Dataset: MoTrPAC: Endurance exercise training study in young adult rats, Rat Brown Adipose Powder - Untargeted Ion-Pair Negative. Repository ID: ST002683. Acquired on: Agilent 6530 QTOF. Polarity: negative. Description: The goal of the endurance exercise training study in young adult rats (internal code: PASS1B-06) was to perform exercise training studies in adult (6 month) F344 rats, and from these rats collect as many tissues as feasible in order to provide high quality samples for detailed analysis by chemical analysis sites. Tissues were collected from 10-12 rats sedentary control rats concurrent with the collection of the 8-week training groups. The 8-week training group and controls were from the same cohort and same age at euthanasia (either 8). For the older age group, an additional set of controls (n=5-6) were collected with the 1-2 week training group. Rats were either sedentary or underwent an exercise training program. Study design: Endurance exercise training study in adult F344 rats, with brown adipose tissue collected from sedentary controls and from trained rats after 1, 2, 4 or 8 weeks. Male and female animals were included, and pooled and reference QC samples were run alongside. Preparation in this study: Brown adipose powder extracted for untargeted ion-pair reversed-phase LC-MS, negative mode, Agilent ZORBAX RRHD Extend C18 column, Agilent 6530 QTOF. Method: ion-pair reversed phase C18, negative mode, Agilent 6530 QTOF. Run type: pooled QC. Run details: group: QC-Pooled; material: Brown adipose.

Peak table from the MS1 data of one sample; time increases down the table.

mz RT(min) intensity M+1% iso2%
650.030 13.72 2.3e3 - -
810.052 13.72 2.2e3 - -
812.040 13.72 2.1e3 - -
854.058 13.72 2.0e3 - -
553.006 13.72 1.9e3 - -
628.021 13.72 1.8e3 - -
618.011 13.72 1.7e3 - -
868.064 13.73 4.6e3 - -
819.051 13.73 2.6e3 - -
776.051 13.73 2.4e3 - -
670.031 13.73 2.3e3 - -
720.035 13.73 2.3e3 - -
780.053 13.73 2.1e3 - -
500.251 13.73 2.0e3 - -
712.035 13.73 1.9e3 - -
831.066 13.73 1.7e3 - -
537.343 13.75 7.1e3 37 -
699.024 13.75 3.7e3 42 -
639.021 13.75 3.0e3 - -
635.016 13.75 2.9e3 - -
744.042 13.75 2.6e3 - -
853.055 13.75 2.1e3 - -
280.158 13.75 2.1e3 - -
802.060 13.75 2.0e3 - -
563.012 13.75 2.0e3 50 -
828.056 13.75 1.9e3 - -
865.052 13.75 1.9e3 - -
830.059 13.75 1.8e3 - -
612.021 13.75 1.8e3 - -
141.016 13.77 2.8e3 - -
607.017 13.77 2.5e3 - -
840.059 13.77 2.4e3 - -
714.036 13.77 2.3e3 - -
778.049 13.77 2.2e3 - -
770.053 13.77 2.2e3 - -
718.043 13.77 2.0e3 - -
800.059 13.77 2.0e3 - -
610.023 13.77 1.9e3 - -
1019.702 13.78 6.9e3 64 -
838.542 13.78 6.4e3 56 -
621.360 13.78 4.1e3 - -
515.314 13.78 3.8e3 - -
796.495 13.78 3.8e3 - -
525.343 13.78 3.7e3 - -
782.479 13.78 3.4e3 - -
255.160 13.78 2.7e3 - -
675.026 13.78 2.7e3 - -
758.041 13.78 2.6e3 - -
601.016 13.78 2.6e3 - -
445.303 13.78 2.2e3 - -
580.391 13.78 1.8e3 - -
772.051 13.80 2.5e3 - -
664.024 13.80 2.3e3 - -
798.053 13.80 2.2e3 - -
712.410 13.82 2.5e3 - -
644.024 13.82 2.3e3 - -
788.051 13.82 2.3e3 - -
786.048 13.82 2.2e3 - -
710.037 13.82 2.2e3 - -
834.055 13.82 2.1e3 - -
609.016 13.82 2.0e3 - -
720.047 13.82 1.9e3 - -
964.267 13.83 3.9e3 57 -
661.015 13.83 3.1e3 61 -
673.020 13.83 2.5e3 - -
836.059 13.83 2.3e3 - -
813.052 13.83 2.0e3 - -
768.059 13.83 2.0e3 - -
646.021 13.83 2.0e3 - -
1010.250 13.83 1.7e3 - -
864.048 13.83 1.7e3 - -
988.265 13.85 3.7e3 40 -
737.038 13.85 3.0e3 - -
649.013 13.85 2.9e3 - -
756.050 13.85 2.1e3 - -
844.064 13.85 1.8e3 - -
496.304 13.87 4.5e3 28 -
499.292 13.87 2.4e3 - -
717.019 13.87 2.1e3 - -
816.056 13.87 1.9e3 83 -
594.993 13.87 1.7e3 - -
399.322 13.87 1.7e3 - -
287.121 13.88 6.2e3 - -
473.217 13.88 3.0e3 - -
514.359 13.88 2.1e3 - -
762.042 13.88 2.0e3 - -
551.324 13.88 1.8e3 - -
407.277 13.90 2.4e3 - -
694.028 13.90 1.9e3 - -
724.027 13.90 1.8e3 - -
682.021 13.90 1.8e3 - -
475.283 13.92 3.6e3 - -
667.013 13.93 2.3e3 - -
707.026 13.93 2.0e3 - -
499.286 13.95 8.4e3 37 -
1123.015 13.95 3.5e3 - -
426.258 13.95 2.3e3 - -
562.277 13.95 2.0e3 - -
656.053 13.95 1.8e3 - -
796.041 13.95 1.8e3 - -
